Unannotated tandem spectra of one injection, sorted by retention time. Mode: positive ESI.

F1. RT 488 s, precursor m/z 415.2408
large [> 25 %]: 119.1129	295.0511
medium [5–25 %]: 127.0093	133.0573	247.1097	277.0999	396.1759	397.1155	398.2144
small [≤ 5 %]: 117.0378	120.1219	134.0153	144.9602	151.0311	251.0517	253.1797	255.2246	273.1983	279.1138	296.0403	353.2194	369.8829	377.1577	382.2047	385.4229	397.2686	399.1801	405.4337

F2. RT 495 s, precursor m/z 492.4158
large [> 25 %]: 191.9882	218.0046	247.0215	270.0233	354.1581	408.1295	473.0389	474.1966	476.1866
medium [5–25 %]: 248.0391	271.0705	272.0164	286.1300	309.1727	323.1497	336.0616	337.2252	355.1340	443.9977	444.9628	446.0403	447.0012	455.2947	456.1941	458.1856	462.0807	463.0226	475.1770

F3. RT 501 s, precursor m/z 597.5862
large [> 25 %]: 509.2752	510.2906
medium [5–25 %]: 337.1164	353.1614	511.2993	537.0745	539.0155	557.0550	578.0316	579.1476	581.0369
small [≤ 5 %]: 301.1633	319.0916	343.1191	355.1065	538.1190	550.3291	556.0090	560.9862	578.2861	580.1860

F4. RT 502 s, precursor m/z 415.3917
large [> 25 %]: 119.1219	295.0702	397.1678
medium [5–25 %]: 120.1555	127.0385	133.1097	247.0545	277.0245	279.0374	355.1108	359.1901	386.1121	396.2618	398.2081	399.1324
small [≤ 5 %]: 125.0406	150.9985	187.0542	217.0374	229.1353	251.0601	259.0638	277.1695	296.1052	370.9559	396.8543	397.8478	406.0844

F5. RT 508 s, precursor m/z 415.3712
large [> 25 %]: 119.1200	295.0437
medium [5–25 %]: 120.0798	127.0739	133.0760	277.0626	279.0941	397.1559
small [≤ 5 %]: 117.1037	145.0405	217.1857	247.0593	251.1404	259.0551	278.0370	295.8284	398.2108

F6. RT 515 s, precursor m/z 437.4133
large [> 25 %]: 303.0958
medium [5–25 %]: 243.1017	304.0587	407.1956
small [≤ 5 %]: 161.0302	161.1647	277.1960	285.2913	321.8656	337.0370	339.1637	363.1432	377.1479	378.2181	378.8667	395.0150	400.1092	406.2669	408.0868	417.2315	418.1139	419.1467

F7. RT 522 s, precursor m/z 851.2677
large [> 25 %]: 437.1657
medium [5–25 %]: 706.3895	707.3443	804.2323
small [≤ 5 %]: 501.2296	749.7038	750.2332	815.2065	831.1816

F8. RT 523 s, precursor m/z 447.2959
large [> 25 %]: 247.1652	429.2925	430.3393
medium [5–25 %]: 248.1531	346.1183	411.2004	428.2208
small [≤ 5 %]: 175.0891	314.0714	368.2191	384.1995	399.2421	412.2816	431.0255

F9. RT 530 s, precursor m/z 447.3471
large [> 25 %]: 247.1591	428.2675	429.2852	430.2766
medium [5–25 %]: 175.1179	298.0597	384.1784	388.1694	411.2286
small [≤ 5 %]: 215.9844	248.1541	261.9601	265.0668	279.1089	293.0795	312.1685	335.1162	336.0208	345.9870	356.3351	360.2139	385.2213	386.1786	389.1152	392.2652	400.3270	415.1772	431.2393

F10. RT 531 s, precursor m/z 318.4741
large [> 25 %]: 282.2618	300.2586
medium [5–25 %]: 252.3071	270.2844	283.3148	301.2629
small [≤ 5 %]: 246.9908	254.2095	299.1052	299.8440

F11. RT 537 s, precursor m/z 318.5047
large [> 25 %]: 282.2740	300.2739
medium [5–25 %]: 105.9760	106.1404	189.1107	190.0224	195.9745	204.9316	217.0877	218.0532	218.9175	220.1484	229.1392	229.9596	236.9624	259.3270	265.2673	283.2735	299.2012	301.2074
small [≤ 5 %]: 135.0367	175.1465	215.2719	226.9596	239.2090	270.2842	273.9825	286.0216

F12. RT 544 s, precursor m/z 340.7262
large [> 25 %]: 155.1803	186.2149
medium [5–25 %]: 156.1675	184.0847	200.1826	321.1858	323.1060
small [≤ 5 %]: 187.0389	196.9907	200.9636	201.2154	282.3009	293.9257	296.1482	297.1241	300.0537	312.0530	321.4001	322.1561	324.1118

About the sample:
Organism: Fungi
Acquired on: amaZon X
Preparation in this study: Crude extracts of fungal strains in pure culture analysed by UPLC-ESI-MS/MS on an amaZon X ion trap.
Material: crude extract of pure fungal culture
Setting: root endosphere isolate
Method: UPLC-ESI-MS/MS, amaZon X
Project: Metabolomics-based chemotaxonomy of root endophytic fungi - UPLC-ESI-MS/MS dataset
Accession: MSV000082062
